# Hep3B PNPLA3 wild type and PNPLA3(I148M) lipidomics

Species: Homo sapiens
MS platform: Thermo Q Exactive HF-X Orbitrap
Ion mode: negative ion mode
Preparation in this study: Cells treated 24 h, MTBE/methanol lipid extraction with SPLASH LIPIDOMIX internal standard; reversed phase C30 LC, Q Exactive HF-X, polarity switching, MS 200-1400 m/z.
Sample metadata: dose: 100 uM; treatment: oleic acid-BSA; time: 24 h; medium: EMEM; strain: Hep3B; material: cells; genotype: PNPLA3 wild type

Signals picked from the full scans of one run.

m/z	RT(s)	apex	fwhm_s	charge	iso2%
522.393	515	4.0e4	7	1	-
717.471	516	3.8e4	20	-	-
761.545	517	2.1e5	9	1	-
708.461	517	8.2e4	6	1	-
805.488	518	1.5e5	5	1	-
869.533	522	1.7e5	6	1	21
743.486	522	9.9e4	9	-	-
691.555	522	5.4e4	24	-	-
901.544	523	8.4e4	5	1	-
872.544	523	3.8e4	14	1	-
232.986	524	1.6e5	58	-	-
666.450	524	1.1e5	6	1	-
228.905	525	3.4e5	105	-	-
212.910	525	2.1e5	104	-	-
329.032	525	1.6e5	192	-	-
1167.700	526	1.4e5	6	1	27
229.905	526	4.3e4	88	-	-
1020.648	526	3.8e4	5	1	-
222.878	527	1.3e5	136	-	-
214.445	527	6.3e4	24	-	-
718.574	528	1.6e5	26	-	-
610.445	528	9.5e4	19	1	-
368.961	528	6.4e4	22	-	-
815.561	530	1.2e5	26	1	27
218.877	530	5.1e4	70	-	-
216.879	531	7.9e4	87	-	-
701.584	532	3.0e5	25	1	16
249.963	532	2.4e5	83	-	-
359.071	532	6.1e4	28	-	-
866.555	532	5.7e4	6	-	-
297.059	532	4.8e4	28	-	-
210.883	532	4.7e4	18	-	-
230.986	532	3.9e4	12	-	-
846.533	532	3.9e4	12	-	-
401.082	533	4.7e4	14	-	-
271.016	534	3.0e5	44	-	-
214.447	534	1.2e5	7	-	-
794.555	534	9.6e4	13	-	-
210.969	534	6.6e4	105	-	-
498.153	534	4.3e4	15	-	-
473.283	534	9.8e4	10	-	-
348.954	534	6.7e4	40	-	-
387.103	534	6.1e4	5	-	-
302.830	534	5.7e4	12	-	-
383.353	534	4.0e4	20	-	-
749.602	535	2.4e5	13	1	-
904.601	535	1.7e5	7	1	-
1023.479	535	1.2e5	5	1	-
839.618	535	1.1e5	6	1	100
743.487	535	1.1e5	7	1	-
797.600	535	1.1e5	6	-	-
219.878	535	9.3e4	35	-	-
264.934	535	7.8e4	53	-	-
481.332	535	7.3e4	9	-	-
224.880	535	7.2e4	84	-	-
861.592	535	7.1e4	13	-	-
595.325	535	6.1e4	9	-	-
311.223	535	4.9e4	14	-	-
212.881	535	4.6e4	8	-	-
204.880	535	3.8e4	8	-	-
204.884	535	3.7e4	8	-	-
811.582	536	2.6e5	7	-	-
955.492	536	1.9e5	7	1	-
829.592	536	1.4e5	6	-	-
922.561	536	1.2e5	7	1	-
681.615	536	9.1e4	8	-	-
917.480	536	8.0e4	9	-	-
821.571	536	7.4e4	8	-	-
1495.055	536	6.2e4	5	-	-
791.613	536	6.2e4	11	-	-
1017.460	536	5.7e4	9	-	-
1258.735	536	5.5e4	7	-	-
409.311	536	5.3e4	8	-	-
204.940	536	5.2e4	26	-	-
985.467	536	5.2e4	11	-	-
727.648	536	5.2e4	11	-	-
1091.468	536	4.9e4	14	-	-
204.970	536	4.4e4	15	-	-
407.168	537	1.2e5	8	-	-
868.570	537	7.9e4	13	-	-
236.930	537	6.9e4	26	-	-
849.492	537	6.6e4	12	-	-
233.930	537	6.6e4	67	-	-
949.510	537	5.8e4	5	-	-
236.105	537	5.5e4	10	-	-
226.965	537	4.4e4	50	-	-
620.451	538	2.7e5	7	1	-
214.444	538	1.3e5	11	-	-
552.463	538	1.1e5	8	-	-
215.128	538	3.9e4	13	-	-
787.522	539	3.2e5	13	1	14
1257.731	539	7.8e4	8	-	-
923.497	539	6.7e4	14	1	-
956.561	540	2.1e5	6	1	22
780.482	540	1.0e5	7	1	-
760.515	540	4.2e4	6	-	-
991.485	540	3.8e4	7	-	-
368.961	541	4.1e4	13	-	-
758.542	542	5.8e4	6	-	-
744.593	542	4.1e4	22	-	-
758.477	543	8.1e4	12	-	-
250.964	543	5.2e4	59	-	-
218.877	543	4.5e4	26	-	-
756.519	543	4.0e4	8	-	-
718.574	545	1.0e5	17	-	-
834.510	545	5.3e4	11	1	-
800.540	545	4.5e4	8	-	-
446.905	545	4.2e4	14	-	-
747.509	545	1.9e5	17	-	-
815.561	545	5.9e4	7	1	-
212.964	545	3.9e4	12	-	-
869.519	547	3.4e5	6	1	15
806.497	547	2.4e5	8	1	-
825.539	547	4.5e4	8	-	-
691.555	547	4.2e4	25	-	-
430.069	548	5.3e4	60	-	-
326.187	548	4.6e4	18	-	-
843.558	549	4.2e4	12	-	-
845.533	550	2.1e5	12	1	-
662.476	550	1.3e5	11	1	-
214.447	550	1.0e5	8	-	-
820.568	550	6.7e4	17	-	-
242.994	550	5.0e4	43	-	-
486.996	550	3.8e4	15	-	-
1151.705	551	2.0e5	5	1	-
858.474	551	5.4e4	16	-	-
890.516	551	5.3e4	12	-	-
745.170	551	5.2e4	7	-	-
682.619	551	4.2e4	8	-	-
703.590	551	4.0e4	14	-	-
790.485	552	1.4e5	13	-	-
727.600	552	1.0e5	16	1	-
1446.098	552	6.7e4	6	1	-
285.207	552	4.9e4	13	-	-
239.129	552	4.2e4	6	-	-
701.584	553	3.0e5	27	-	-
795.587	553	2.4e5	29	-	-
749.599	553	2.2e5	20	1	-
814.541	553	2.1e5	13	1	-
792.540	553	5.4e4	16	-	-
869.574	553	5.0e4	17	-	-
719.572	553	4.9e4	23	-	-
297.243	553	4.7e4	26	-	-
829.512	553	4.3e4	5	-	-
796.633	553	4.3e4	9	-	-
813.494	554	7.6e4	10	1	-
1147.458	554	3.8e4	6	-	-
745.470	555	8.2e4	12	-	-
1011.482	555	7.0e4	14	-	-
791.488	555	6.3e4	16	-	-
863.504	555	5.7e4	6	-	-
770.505	555	4.6e4	23	-	-
1085.486	555	3.9e4	15	-	-
875.507	555	9.7e4	11	1	-
943.496	555	8.7e4	14	-	-
842.555	555	8.3e4	8	-	-
716.531	555	6.6e4	9	-	-
791.613	555	5.1e4	21	1	-
786.530	555	4.8e4	6	-	-
859.530	555	4.5e4	11	-	-
803.468	555	4.3e4	5	-	-
685.560	555	3.8e4	10	-	-
775.618	556	6.6e4	18	-	-
452.922	556	5.0e4	7	-	-
329.233	556	3.8e4	18	-	-
898.560	557	2.5e5	11	-	-
657.498	557	1.3e5	6	1	-
1079.469	557	5.0e4	14	-	-
749.562	557	4.3e4	9	-	-
868.570	558	9.6e4	15	-	-
634.445	558	7.9e4	11	1	-
559.400	558	7.1e4	7	-	-
275.076	558	6.2e4	26	-	-
242.176	558	4.2e4	11	-	-
214.448	559	9.5e4	7	-	-
202.928	559	5.5e4	31	-	-
1054.653	560	2.7e5	6	1	22
810.531	560	1.4e5	10	1	-
831.502	560	1.1e5	10	1	-
678.471	560	4.6e4	10	-	-
387.103	560	4.4e4	31	-	-
899.565	561	1.2e5	14	1	-
604.434	563	4.7e4	8	-	-
311.223	563	4.1e4	14	-	-
839.506	564	5.5e4	10	-	-
215.092	564	3.7e4	24	-	-
1287.742	565	2.3e5	7	1	32
949.507	565	1.7e5	6	1	-
746.510	565	6.2e4	5	-	-
446.905	565	4.2e4	24	-	-
916.532	565	1.2e5	16	1	-
1017.495	565	8.0e4	6	-	-
1241.736	565	7.4e4	5	-	-
294.179	565	5.6e4	21	-	-
595.325	565	5.5e4	19	-	-
895.534	565	4.2e4	5	-	-
810.507	566	1.2e5	6	1	-
1086.679	566	9.9e4	6	-	-
894.587	566	5.7e4	6	-	-
486.996	566	5.1e4	22	-	-
